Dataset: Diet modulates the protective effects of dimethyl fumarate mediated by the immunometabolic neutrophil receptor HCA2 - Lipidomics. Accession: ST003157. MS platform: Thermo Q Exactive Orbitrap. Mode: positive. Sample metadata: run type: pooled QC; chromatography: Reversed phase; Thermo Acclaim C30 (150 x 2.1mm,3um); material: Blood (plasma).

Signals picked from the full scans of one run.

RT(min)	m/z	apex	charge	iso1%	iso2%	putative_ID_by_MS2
21.37	605.5506	1.1e8	1	43	9
21.37	704.6343	6.7e7	1	53	15
21.37	721.5894	6.0e7	1	48	-
21.37	383.3670	4.7e7	1	32	-	C28H47+
21.37	935.8038	4.2e7	1	56	-
21.37	631.5664	3.8e7	1	43	-
21.37	1351.2050	1.3e7	1	100	62
21.41	852.8019	1.3e8	1	55	15
21.41	1313.1886	1.0e8	1	101	-
21.41	883.7729	8.0e7	1	58	17	C55H104O6 [M+Na]+
21.41	956.8640	5.7e7	1	68	-
21.41	579.5350	3.5e7	1	44	-	C37H71O4+
21.41	1327.2026	3.1e7	-	-	-
21.41	675.6036	1.9e7	1	59	-
21.41	982.8785	1.8e7	1	66	25
21.41	857.7571	1.5e7	1	61	-
21.46	1289.1899	6.3e8	1	99	47
21.46	1937.7720	9.5e7	1	151	105
21.46	1339.2024	3.1e7	1	111	-
21.46	1294.1443	2.0e7	1	99	47
21.46	1272.1623	1.8e7	1	88	-
21.51	369.3515	1.8e9	1	30	4	C27H45+
21.51	666.6189	1.8e9	1	50	12	CE 18:2, C45H76O2 [M+NH4]+
21.51	1315.2052	1.6e9	1	100	50	C90H156NO4+
21.51	1017.9367	1.2e8	1	86	33
21.51	1963.7873	1.2e8	1	150	-
21.51	1911.7562	5.0e7	1	161	-
21.51	1237.1566	2.8e7	1	85	44
21.51	1298.1794	2.6e7	1	110	54
21.51	649.5923	2.0e7	-	-	-
21.55	671.5732	1.6e8	1	50	-
21.55	1320.1566	6.1e7	1	95	50
21.55	1989.8015	1.8e7	1	168	-
21.55	1968.7355	1.3e7	1	155	-
21.60	1341.2185	2.7e8	1	102	52
21.60	692.6339	2.4e8	1	53	14	CE 20:3, C47H78O2 [M+NH4]+
21.60	697.5891	7.5e7	1	51	18
21.60	1368.2379	4.3e7	1	51	27
21.60	1346.1719	3.1e7	1	100	53
21.60	918.8482	1.5e7	1	60	-	TG 55:2, C58H108O6 [M+NH4]+
21.60	836.8065	1.3e7	1	65	-	C53H102O5 [M+NH4]+
21.64	1329.2193	6.4e7	1	104	-
21.64	1303.2055	4.8e7	1	96	53
21.64	383.3668	3.7e7	1	29	5	C28H47+
21.64	680.6337	3.5e7	1	50	-
21.64	1355.2341	2.1e7	1	107	59
21.64	862.8224	2.0e7	1	62	-	C55H108NO5+
21.64	565.5554	1.8e7	1	37	-
21.64	888.8385	1.5e7	1	65	-	C57H110NO5+
21.64	810.7908	1.4e7	-	-	-
21.69	906.8489	1.0e8	1	61	20	TG 54:1, C57H108O6 [M+NH4]+
21.69	932.8646	9.9e7	1	63	23	TG 56:2, C59H110O6 [M+NH4]+
21.69	958.8803	8.7e7	1	66	-	TG 58:3, C61H112O6 [M+NH4]+
21.69	1277.1892	1.5e7	-	-	-
21.69	911.8041	1.4e7	-	-	-
21.69	937.8196	1.3e7	1	60	-
21.74	880.8336	4.1e7	1	61	20
21.74	397.3827	1.9e7	1	34	-
21.78	984.8961	2.4e7	1	68	-	C63H118NO6+
21.83	1319.2375	1.1e9	1	100	49
21.83	1326.2788	6.5e8	1	95	47
21.83	1969.8352	1.6e8	1	152	109
21.83	1976.8896	1.3e8	1	145	-
21.83	675.6779	1.2e8	1	48	12
21.83	1302.2101	5.2e7	-	-	-
21.83	1331.2304	4.2e7	1	100	50
21.83	1026.9963	3.2e7	1	79	30
21.83	1309.2503	3.0e7	1	96	44
21.83	1974.7823	2.6e7	1	138	-
21.83	1981.8266	2.4e7	1	143	-
21.88	369.3516	1.0e9	1	29	4
21.88	668.6344	4.1e8	1	52	13	CE 18:1, C45H78O2 [M+NH4]+
21.88	1019.9529	1.1e8	1	79	32
21.88	1324.1897	7.3e7	1	94	50
21.88	673.5900	6.0e7	1	48	14
21.88	1950.8709	4.6e7	1	147	-
21.88	916.8695	1.4e7	1	69	-
21.88	565.5554	1.3e7	1	40	-
21.93	1293.2221	5.0e8	1	99	49
21.93	1917.8048	1.1e8	1	144	106
21.93	1300.2642	1.1e8	1	95	45
21.93	1943.8198	1.0e8	1	152	-
21.93	1298.1754	5.0e7	1	97	46
21.93	642.6187	4.9e7	1	48	11
21.93	1276.1951	3.6e7	1	96	45
21.93	1925.8615	3.0e7	-	-	-
21.93	1948.7653	2.3e7	1	141	63
21.93	890.8541	1.8e7	1	63	-
21.97	1267.2065	1.7e8	1	93	45
21.97	1891.7895	5.4e7	1	142	101
21.97	960.8964	3.4e7	1	64	-	TG 58:2, C61H114O6 [M+NH4]+
21.97	1922.7518	2.9e7	1	148	91
21.97	1250.1791	2.9e7	1	91	47
21.97	934.8805	2.7e7	1	65	22
21.97	1307.2341	2.7e7	1	95	-
21.97	1272.1613	2.7e7	1	98	48
21.97	1896.7407	1.8e7	1	148	-
21.97	1334.2499	1.5e7	1	60	18
22.02	986.9120	2.8e7	1	69	-	TG 60:3, C63H116O6 [M+NH4]+
22.02	1281.2220	1.5e7	1	96	57
22.02	908.8651	1.4e7	1	69	-
22.12	892.8722	1.9e7	1	63	-
22.12	619.6038	1.6e7	1	47	-
22.17	593.5882	1.6e7	1	42	-
22.26	962.9141	1.5e7	1	67	23
22.31	1323.2711	3.6e7	1	97	49
22.31	1328.2247	2.7e7	1	97	48
